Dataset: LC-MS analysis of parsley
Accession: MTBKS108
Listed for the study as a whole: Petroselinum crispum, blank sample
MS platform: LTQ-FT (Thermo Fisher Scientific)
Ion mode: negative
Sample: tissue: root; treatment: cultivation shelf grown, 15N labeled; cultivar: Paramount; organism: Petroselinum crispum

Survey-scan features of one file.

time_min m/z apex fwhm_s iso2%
13.90 479.102 2.4e4 8 -
13.90 429.124 1.7e4 8 -
13.90 520.970 1.5e4 14 -
13.90 245.056 1.4e4 10 -
13.90 451.073 1.4e4 9 -
13.90 471.135 1.3e4 8 -
13.93 693.194 6.9e4 6 -
13.93 721.204 4.6e4 8 -
13.93 309.067 4.4e4 10 -
13.93 1027.299 4.2e4 8 -
13.93 1003.299 3.9e4 8 -
13.93 133.014 3.4e4 10 -
13.93 575.146 3.2e4 10 -
13.93 989.322 2.7e4 8 -
13.93 651.183 2.2e4 12 -
13.93 651.199 2.2e4 12 -
13.93 443.089 1.8e4 10 -
13.93 275.022 1.4e4 13 -
13.93 857.278 1.3e4 12 -
13.93 361.034 1.3e4 14 -
13.93 552.786 1.2e4 22 -
13.93 511.141 1.2e4 11 -
13.96 593.193 2.9e4 10 -
13.96 585.146 2.5e4 11 -
13.96 941.251 1.4e4 9 -
14.00 497.104 2.2e4 11 -
14.00 1067.353 1.2e4 13 -
14.04 663.189 4.2e4 13 -
14.04 643.152 2.3e4 9 -
14.07 304.992 3.0e4 17 -
14.07 647.108 1.3e4 17 -
14.11 549.167 3.0e4 15 -
14.11 203.019 2.3e4 8 -
14.11 531.170 1.6e4 10 -
14.18 341.109 2.6e4 26 -
14.18 525.100 1.4e4 13 -
14.18 633.201 1.1e4 15 -
14.21 587.147 3.4e4 20 -
14.21 227.077 2.7e4 35 -
14.21 717.113 2.0e4 20 -
14.21 467.094 1.8e4 18 -
14.21 729.230 1.3e4 18 -
14.25 707.189 3.8e4 20 -
14.25 337.041 3.7e4 18 -
14.29 374.997 3.4e4 20 9
14.29 379.052 3.2e4 18 -
14.29 649.029 1.7e4 14 -
14.29 460.966 1.2e4 12 -
14.33 887.252 7.0e4 18 10
14.33 573.168 3.2e4 14 -
14.33 1129.237 2.6e4 14 15
14.33 395.047 1.8e4 18 -
14.33 925.208 1.7e4 20 -
14.33 643.113 1.5e4 16 -
14.33 415.145 1.3e4 33 -
14.37 487.131 3.9e4 13 -
14.37 503.162 3.2e4 20 -
14.37 803.082 1.2e4 14 -
14.41 445.120 6.9e4 17 -
14.44 783.086 4.0e4 9 -
14.44 440.971 3.4e4 9 -
14.44 921.177 2.2e4 21 -
14.48 579.061 1.8e4 15 -
14.48 370.966 1.7e4 13 -
14.48 713.082 1.5e4 13 -
14.51 703.157 5.2e4 21 -
14.51 154.998 4.3e4 21 -
14.51 883.220 2.3e4 19 -
14.51 1121.173 1.7e4 15 -
14.51 651.891 1.4e4 10 -
14.54 333.010 3.9e4 15 -
14.54 652.899 3.1e4 13 -
14.54 583.115 2.1e4 17 -
14.54 452.903 2.1e4 13 -
14.54 375.020 1.7e4 21 -
14.54 199.991 1.6e4 21 -
14.58 515.125 2.8e4 21 -
14.58 154.999 1.6e4 21 -
14.58 639.081 1.4e4 15 -
14.58 373.005 1.2e4 15 -
14.62 628.967 2.0e4 13 -
14.62 614.180 1.3e4 28 -
14.62 690.949 1.2e4 15 -
14.65 771.087 6.2e4 18 7
14.68 781.191 2.5e4 44 -
14.72 620.998 3.9e4 22 -
14.72 614.171 1.6e4 32 -
14.76 439.076 5.7e4 70 -
14.76 614.191 1.3e4 35 -
14.76 1105.235 1.3e4 59 -
14.76 749.120 1.2e4 51 -
14.80 690.943 1.5e4 41 -
14.80 669.059 1.3e4 31 -
14.83 635.953 2.3e4 28 -
14.83 875.251 1.7e4 52 -
14.83 690.970 1.2e4 20 -
14.87 597.043 1.5e4 50 -
14.87 552.755 1.3e4 32 -
14.91 435.958 3.4e4 18 -
14.91 192.022 3.2e4 18 -
